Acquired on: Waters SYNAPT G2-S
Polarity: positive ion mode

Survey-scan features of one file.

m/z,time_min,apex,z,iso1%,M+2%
802.512,10.62,8.3e3,-,-,-
811.513,10.62,8.2e3,-,-,-
726.464,10.62,8.1e3,-,-,-
776.488,10.62,7.9e3,-,-,-
722.469,10.62,6.7e3,-,-,-
849.548,10.62,6.5e3,-,-,-
696.447,10.62,6.0e3,-,-,-
742.470,10.62,5.9e3,-,-,-
800.528,10.62,5.6e3,-,-,-
748.470,10.62,5.4e3,-,-,-
757.885,10.62,5.1e3,-,-,-
728.861,10.62,4.9e3,-,-,-
699.442,10.62,4.8e3,-,-,-
793.104,10.62,4.8e3,-,-,-
688.437,10.62,4.7e3,-,-,-
786.493,10.62,4.5e3,-,-,-
759.074,10.62,4.2e3,-,-,-
787.303,10.62,4.2e3,-,-,-
744.976,10.62,4.1e3,-,-,-
776.292,10.62,4.1e3,-,-,-
796.899,10.62,4.1e3,-,-,-
753.476,10.68,8.0e3,-,-,-
843.534,10.68,6.8e3,2,66,-
840.527,10.68,6.3e3,-,-,-
784.103,10.68,6.1e3,-,-,-
702.444,10.68,5.7e3,-,-,-
800.008,10.68,4.8e3,2,107,-
762.474,10.68,4.7e3,2,72,-
650.410,10.68,4.6e3,-,-,-
708.055,10.68,4.2e3,-,-,-
771.303,10.68,4.1e3,-,-,-
738.069,10.68,4.1e3,-,-,-
755.982,10.68,4.0e3,-,-,-
738.467,10.76,6.6e3,-,-,-
747.493,10.76,6.2e3,-,-,-
823.533,10.76,6.2e3,-,-,-
772.510,10.76,6.0e3,2,71,-
804.512,10.76,6.0e3,-,-,-
720.462,10.76,5.9e3,-,-,-
691.439,10.76,5.8e3,-,-,-
847.545,10.76,5.3e3,-,-,-
833.029,10.76,4.3e3,2,159,-
810.317,10.76,4.3e3,-,-,-
737.077,10.76,4.1e3,-,-,-
746.079,10.76,4.0e3,-,-,-
834.599,10.82,1.3e4,1,54,-
737.466,10.82,8.3e3,-,-,-
774.507,10.82,5.4e3,-,-,-
797.509,10.82,5.2e3,-,-,-
713.445,10.82,5.2e3,-,-,-
728.477,10.82,4.7e3,-,-,-
779.501,10.82,4.6e3,-,-,-
674.431,10.82,4.4e3,-,-,-
769.695,10.82,4.4e3,-,-,-
740.487,10.82,4.3e3,-,-,-
778.509,10.91,5.9e3,-,-,-
790.513,10.91,5.6e3,-,-,-
755.494,10.91,4.1e3,-,-,-
740.469,10.97,6.7e3,-,-,-
690.446,10.97,6.0e3,-,-,-
820.539,10.97,4.7e3,-,-,-
749.880,10.97,4.6e3,-,-,-
846.551,10.97,4.6e3,-,-,-
749.081,10.97,4.4e3,-,-,-
787.509,11.05,9.2e3,-,-,-
756.490,11.05,7.2e3,-,-,-
744.467,11.05,6.9e3,-,-,-
769.501,11.05,6.2e3,-,-,-
708.452,11.05,5.1e3,-,-,-
753.073,11.05,5.1e3,-,-,-
703.440,11.05,4.8e3,-,-,-
828.528,11.05,4.8e3,-,-,-
789.004,11.05,4.2e3,-,-,-
740.078,11.05,4.2e3,-,-,-
775.485,11.11,6.2e3,-,-,-
731.473,11.11,5.9e3,-,-,-
759.482,11.11,5.4e3,-,-,-
809.522,11.11,5.4e3,-,-,-
676.430,11.11,5.2e3,-,-,-
718.449,11.11,4.9e3,-,-,-
760.473,11.11,4.3e3,1,74,-
756.479,11.17,4.2e3,-,-,-
704.445,11.17,4.2e3,-,-,-
799.515,11.17,4.1e3,-,-,-
760.299,11.17,4.1e3,-,-,-
751.486,11.25,5.4e3,-,-,-
761.501,11.25,4.8e3,-,-,-
713.460,11.25,4.5e3,-,-,-
731.276,11.25,4.4e3,-,-,-
707.459,11.25,4.2e3,-,-,-
769.299,11.25,4.0e3,-,-,-
785.515,11.31,4.8e3,-,-,-
713.861,11.31,4.3e3,-,-,-
827.536,11.31,4.1e3,-,-,-
773.495,11.39,4.8e3,-,-,-
742.479,11.39,4.7e3,-,-,-
795.507,11.39,4.5e3,-,-,-
732.470,11.39,4.4e3,-,-,-
675.439,11.39,4.0e3,-,-,-
724.470,11.45,5.1e3,-,-,-
